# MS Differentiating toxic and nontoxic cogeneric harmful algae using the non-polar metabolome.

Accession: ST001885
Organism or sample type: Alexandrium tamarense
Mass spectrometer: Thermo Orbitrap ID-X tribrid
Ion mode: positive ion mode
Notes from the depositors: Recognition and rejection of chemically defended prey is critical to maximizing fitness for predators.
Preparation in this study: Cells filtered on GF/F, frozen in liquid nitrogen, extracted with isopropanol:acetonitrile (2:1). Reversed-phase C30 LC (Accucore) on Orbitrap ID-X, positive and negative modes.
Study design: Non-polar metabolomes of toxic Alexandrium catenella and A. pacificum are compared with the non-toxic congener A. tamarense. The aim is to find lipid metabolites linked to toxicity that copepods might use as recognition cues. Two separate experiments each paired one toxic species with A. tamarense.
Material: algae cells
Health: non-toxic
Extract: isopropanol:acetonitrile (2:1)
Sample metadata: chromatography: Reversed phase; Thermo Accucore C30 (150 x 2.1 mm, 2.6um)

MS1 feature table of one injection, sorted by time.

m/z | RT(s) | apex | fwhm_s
1294.972 | 291 | 2.5e6 | 4
580.614 | 291 | 1.4e6 | 5
597.488 | 291 | 1.3e6 | 4
685.436 | 291 | 1.1e6 | 6
707.491 | 291 | 1.0e6 | 5
792.606 | 291 | 6.9e5 | 3
1413.006 | 292 | 4.6e6 | 4
1427.021 | 292 | 2.4e6 | 4
1370.958 | 292 | 1.4e6 | 4
653.454 | 292 | 7.2e5 | 6
339.289 | 292 | 6.6e5 | 4
660.556 | 292 | 3.8e6 | 5
1251.972 | 292 | 2.4e6 | 4
702.567 | 292 | 1.1e6 | 5
934.677 | 292 | 9.8e5 | 4
1299.927 | 292 | 9.0e5 | 4
1004.755 | 293 | 6.2e5 | 4
813.585 | 293 | 1.3e6 | 4
763.527 | 294 | 2.3e6 | 4
786.603 | 294 | 1.6e6 | 4
588.499 | 296 | 4.5e6 | 6
732.556 | 296 | 3.2e6 | 6
565.423 | 296 | 1.8e6 | 5
1030.771 | 296 | 1.3e6 | 7
1044.786 | 296 | 1.0e6 | 6
737.512 | 296 | 7.4e5 | 6
560.467 | 296 | 4.0e6 | 6
988.724 | 297 | 7.4e5 | 7
960.692 | 297 | 1.5e6 | 7
593.475 | 297 | 8.5e5 | 4
1068.786 | 297 | 8.4e5 | 5
644.525 | 298 | 1.8e6 | 6
1054.771 | 298 | 1.2e6 | 5
588.520 | 298 | 1.2e6 | 4
778.560 | 298 | 9.8e5 | 5
1012.724 | 298 | 8.4e5 | 5
587.465 | 298 | 4.6e6 | 4
984.692 | 298 | 1.7e6 | 5
1151.940 | 298 | 1.3e6 | 4
436.342 | 298 | 1.2e6 | 18
780.575 | 298 | 1.1e6 | 5
547.472 | 298 | 9.1e5 | 4
694.541 | 298 | 7.4e5 | 5
566.598 | 299 | 8.5e5 | 6
811.546 | 299 | 6.9e5 | 6
907.713 | 299 | 6.7e5 | 4
479.494 | 300 | 1.9e6 | 6
804.575 | 300 | 1.5e6 | 6
670.541 | 300 | 9.0e5 | 6
580.614 | 300 | 7.0e5 | 5
747.661 | 300 | 1.8e6 | 4
786.646 | 300 | 1.2e6 | 5
789.564 | 300 | 6.7e5 | 5
617.550 | 300 | 6.7e5 | 5
661.480 | 301 | 5.1e6 | 7
770.651 | 301 | 3.9e6 | 4
710.572 | 301 | 2.9e6 | 5
666.640 | 301 | 7.1e5 | 6
737.512 | 303 | 6.9e5 | 6
1275.971 | 304 | 9.1e5 | 4
880.609 | 304 | 8.2e5 | 5
287.201 | 305 | 3.1e6 | 7
692.619 | 305 | 2.8e6 | 4
589.502 | 305 | 2.0e6 | 7
706.635 | 305 | 1.9e6 | 4
622.541 | 305 | 1.9e6 | 4
313.274 | 305 | 1.3e6 | 4
644.561 | 305 | 1.1e6 | 7
650.572 | 305 | 1.0e6 | 5
560.467 | 305 | 4.6e6 | 6
660.556 | 305 | 4.2e6 | 5
1251.971 | 305 | 3.3e6 | 4
630.546 | 305 | 3.0e6 | 7
684.556 | 305 | 2.9e6 | 8
615.498 | 305 | 2.7e6 | 4
628.551 | 305 | 1.1e6 | 4
597.488 | 305 | 1.0e6 | 4
653.454 | 305 | 8.0e5 | 6
255.174 | 305 | 6.8e5 | 4
832.609 | 306 | 9.9e5 | 4
928.724 | 306 | 8.9e5 | 6
705.468 | 306 | 6.8e5 | 6
966.682 | 306 | 6.8e5 | 17
1024.724 | 307 | 7.8e5 | 4
774.601 | 307 | 7.7e5 | 5
1277.987 | 308 | 9.2e5 | 4
936.692 | 308 | 2.0e6 | 4
1006.770 | 309 | 2.0e6 | 4
1020.786 | 309 | 1.4e6 | 4
964.724 | 309 | 1.2e6 | 4
800.617 | 309 | 8.1e5 | 4
663.496 | 309 | 3.5e6 | 6
686.572 | 309 | 1.4e6 | 4
735.661 | 310 | 3.1e6 | 6
717.618 | 310 | 8.3e5 | 5
703.602 | 310 | 1.5e6 | 5
661.555 | 310 | 7.9e5 | 5
583.470 | 310 | 6.1e5 | 6
616.497 | 311 | 1.6e6 | 6
693.578 | 311 | 1.4e6 | 4
789.543 | 312 | 1.6e6 | 4
812.619 | 312 | 1.2e6 | 4
606.546 | 312 | 1.0e6 | 7
960.692 | 312 | 6.1e5 | 7
761.677 | 312 | 3.2e6 | 6
1263.737 | 312 | 6.1e5 | 5
741.575 | 313 | 1.6e6 | 4
629.523 | 313 | 1.1e6 | 4
582.509 | 313 | 9.3e5 | 6
587.465 | 313 | 7.0e5 | 4
952.701 | 313 | 6.6e5 | 3
652.599 | 313 | 6.3e5 | 5
1070.802 | 313 | 2.0e6 | 4
1014.739 | 313 | 1.7e6 | 4
991.663 | 313 | 6.7e5 | 4
1056.786 | 314 | 3.1e6 | 4
678.614 | 314 | 1.4e6 | 5
720.662 | 314 | 9.3e5 | 8
986.708 | 314 | 5.0e6 | 5
655.539 | 314 | 2.1e6 | 5
607.541 | 314 | 1.8e6 | 4
882.624 | 314 | 1.3e6 | 6
638.656 | 314 | 1.1e6 | 4
794.590 | 314 | 1.1e6 | 3
1068.669 | 314 | 7.2e5 | 4
589.494 | 314 | 6.6e5 | 4
567.438 | 315 | 1.8e6 | 6
566.514 | 315 | 9.8e5 | 5
636.556 | 315 | 3.8e6 | 4
537.535 | 315 | 3.6e6 | 4
538.483 | 315 | 2.2e6 | 3
521.456 | 315 | 1.6e6 | 4
629.454 | 315 | 1.4e6 | 4
624.640 | 315 | 1.4e6 | 4
293.248 | 315 | 9.9e5 | 3
900.672 | 315 | 8.6e5 | 18
588.499 | 315 | 8.1e5 | 4
681.468 | 315 | 7.5e5 | 6
271.242 | 315 | 6.9e5 | 6
884.661 | 315 | 6.6e5 | 6
652.532 | 315 | 6.3e5 | 6
257.190 | 316 | 2.8e6 | 5
1010.708 | 316 | 2.2e6 | 4
1199.016 | 316 | 1.9e6 | 3
239.179 | 316 | 1.9e6 | 6
313.274 | 316 | 1.9e6 | 4
335.258 | 316 | 1.7e6 | 5
578.514 | 316 | 1.0e6 | 7
800.606 | 316 | 1.0e6 | 4
1080.786 | 316 | 6.7e5 | 5
874.677 | 317 | 7.4e5 | 5
624.556 | 318 | 2.0e6 | 5
792.575 | 318 | 4.1e6 | 5
659.572 | 318 | 3.7e6 | 5
1522.011 | 318 | 2.3e6 | 4
1500.029 | 318 | 1.8e6 | 4
799.605 | 318 | 1.5e6 | 4
780.578 | 318 | 9.9e5 | 4
1482.018 | 318 | 8.3e5 | 4
704.630 | 318 | 6.7e5 | 6
912.539 | 319 | 3.9e6 | 4
950.687 | 319 | 1.6e6 | 19
894.528 | 319 | 8.0e5 | 5
1545.087 | 319 | 6.7e5 | 3
732.578 | 319 | 6.3e5 | 7
1010.658 | 319 | 4.1e6 | 4
931.520 | 319 | 3.8e6 | 4
639.496 | 319 | 2.8e6 | 4
1088.834 | 319 | 2.4e6 | 4
1818.067 | 319 | 1.6e6 | 4
1229.987 | 319 | 1.3e6 | 3
954.595 | 319 | 8.5e5 | 4
1548.026 | 320 | 7.2e5 | 3
617.514 | 320 | 8.3e5 | 4
662.572 | 320 | 6.9e5 | 4
681.554 | 320 | 6.3e5 | 7
746.677 | 321 | 6.8e5 | 6
1572.027 | 321 | 6.7e5 | 3
646.577 | 321 | 1.6e6 | 5
765.543 | 321 | 9.1e5 | 4
1280.003 | 321 | 8.1e5 | 3
1253.987 | 321 | 8.0e5 | 3
788.619 | 321 | 7.6e5 | 4
632.561 | 322 | 4.1e6 | 4
591.518 | 322 | 2.2e6 | 4
720.597 | 322 | 8.2e5 | 3
627.640 | 322 | 6.3e5 | 3
613.624 | 323 | 1.4e6 | 4
564.535 | 323 | 1.1e6 | 6
1551.046 | 323 | 7.1e5 | 3
731.484 | 323 | 6.1e5 | 6
564.490 | 323 | 7.1e5 | 5
679.470 | 324 | 1.7e6 | 7
685.551 | 324 | 9.4e5 | 3
898.656 | 324 | 8.0e5 | 6
1189.008 | 324 | 7.6e5 | 4
748.594 | 324 | 6.8e5 | 4
848.640 | 324 | 6.5e5 | 9
1202.990 | 324 | 6.4e5 | 4
948.671 | 324 | 1.6e6 | 10
